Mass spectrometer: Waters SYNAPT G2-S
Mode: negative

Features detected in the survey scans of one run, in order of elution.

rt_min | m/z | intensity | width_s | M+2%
12.41 | 662.831 | 3.0e2 | 44 | -
12.41 | 180.923 | 2.9e2 | 84 | -
12.41 | 165.042 | 2.6e2 | 64 | -
12.41 | 711.756 | 1.4e2 | 36 | -
12.49 | 628.788 | 3.8e2 | 31 | -
12.49 | 848.726 | 3.7e2 | 33 | -
12.49 | 142.996 | 3.5e2 | 60 | -
12.49 | 702.719 | 1.5e2 | 40 | -
12.54 | 355.158 | 8.3e2 | 56 | -
12.54 | 246.038 | 3.8e2 | 84 | -
12.54 | 820.722 | 3.1e2 | 61 | -
12.54 | 195.065 | 2.4e2 | 28 | -
12.54 | 606.863 | 2.1e2 | 33 | -
12.54 | 114.989 | 2.0e2 | 36 | -
12.62 | 393.229 | 5.3e2 | 25 | -
12.62 | 822.720 | 4.0e2 | 33 | -
12.62 | 360.972 | 3.5e2 | 60 | -
12.62 | 832.750 | 3.4e2 | 41 | -
12.62 | 294.181 | 3.0e2 | 92 | -
12.62 | 754.722 | 2.4e2 | 89 | -
12.62 | 816.767 | 2.3e2 | 21 | -
12.62 | 233.155 | 1.4e2 | 56 | -
12.68 | 812.683 | 2.8e2 | 21 | -
12.68 | 694.759 | 2.1e2 | 56 | -
12.68 | 137.035 | 1.5e2 | 36 | -
12.76 | 321.210 | 1.3e3 | 40 | -
12.76 | 474.839 | 7.0e2 | 88 | -
12.76 | 425.256 | 5.8e2 | 40 | -
12.76 | 311.201 | 3.2e2 | 31 | -
12.76 | 244.975 | 2.8e2 | 84 | -
12.76 | 728.715 | 2.6e2 | 44 | -
12.76 | 224.998 | 2.4e2 | 69 | -
12.76 | 341.002 | 2.0e2 | 79 | -
12.82 | 279.163 | 1.4e3 | 28 | -
12.82 | 351.221 | 5.8e2 | 44 | -
12.82 | 292.985 | 4.3e2 | 127 | -
12.82 | 377.160 | 2.4e2 | 28 | -
12.82 | 197.991 | 2.3e2 | 28 | -
12.82 | 763.759 | 2.1e2 | 36 | -
12.82 | 384.191 | 2.1e2 | 28 | -
12.82 | 690.836 | 1.9e2 | 20 | -
12.82 | 815.760 | 1.9e2 | 36 | -
12.82 | 228.903 | 1.6e2 | 23 | -
12.87 | 178.051 | 1.3e3 | 276 | -
12.87 | 313.167 | 7.1e2 | 16 | -
12.87 | 668.769 | 6.0e2 | 51 | -
12.87 | 135.895 | 4.4e2 | 61 | -
12.87 | 196.025 | 4.3e2 | 81 | -
12.87 | 239.066 | 3.0e2 | 135 | -
12.87 | 569.829 | 2.7e2 | 40 | -
12.87 | 233.971 | 2.4e2 | 28 | -
12.87 | 167.034 | 2.4e2 | 33 | -
12.87 | 658.734 | 2.1e2 | 44 | -
12.87 | 748.828 | 1.5e2 | 20 | -
12.95 | 364.869 | 4.6e2 | 51 | -
12.95 | 762.767 | 4.6e2 | 31 | -
12.95 | 642.762 | 4.0e2 | 51 | -
12.95 | 183.013 | 3.5e2 | 36 | -
12.95 | 128.035 | 2.8e2 | 56 | -
12.95 | 574.774 | 2.7e2 | 69 | -
13.01 | 379.155 | 8.3e2 | 53 | -
13.01 | 213.015 | 7.5e2 | 120 | -
13.01 | 213.038 | 3.1e2 | 117 | -
13.01 | 144.045 | 2.9e2 | 76 | -
13.01 | 282.904 | 1.6e2 | 28 | -
13.09 | 185.007 | 2.8e2 | 60 | -
13.09 | 337.203 | 2.7e2 | 36 | -
13.09 | 366.870 | 2.5e2 | 25 | -
13.09 | 821.723 | 2.5e2 | 40 | -
13.09 | 444.932 | 2.4e2 | 44 | -
13.09 | 808.740 | 2.3e2 | 36 | -
13.15 | 132.900 | 2.6e2 | 53 | -
13.23 | 652.788 | 1.6e3 | 23 | -
13.23 | 129.976 | 1.4e3 | 40 | -
13.23 | 196.946 | 1.1e3 | 88 | -
13.23 | 432.854 | 9.9e2 | 23 | -
13.23 | 280.907 | 9.8e2 | 84 | -
13.23 | 690.828 | 9.2e2 | 15 | -
13.23 | 846.713 | 7.3e2 | 23 | -
13.23 | 538.877 | 6.7e2 | 23 | -
13.23 | 668.761 | 6.1e2 | 20 | -
13.23 | 822.709 | 6.1e2 | 20 | -
13.23 | 654.795 | 5.3e2 | 32 | -
13.23 | 418.880 | 5.1e2 | 68 | -
13.23 | 628.784 | 4.8e2 | 91 | -
13.23 | 265.950 | 4.0e2 | 32 | -
13.23 | 212.911 | 3.8e2 | 119 | -
13.23 | 686.740 | 3.7e2 | 20 | -
13.23 | 490.813 | 3.6e2 | 91 | -
13.23 | 318.950 | 3.4e2 | 35 | -
13.23 | 349.910 | 3.4e2 | 48 | -
13.23 | 125.929 | 3.2e2 | 43 | -
13.23 | 796.744 | 2.1e2 | 28 | -
13.23 | 810.682 | 2.1e2 | 48 | -
13.23 | 825.730 | 1.7e2 | 36 | -
13.28 | 136.892 | 1.6e3 | 116 | -
13.28 | 306.918 | 1.5e3 | 104 | -
13.28 | 554.856 | 1.2e3 | 12 | -
13.28 | 830.746 | 1.2e3 | 12 | -
13.28 | 584.803 | 1.2e3 | 43 | -
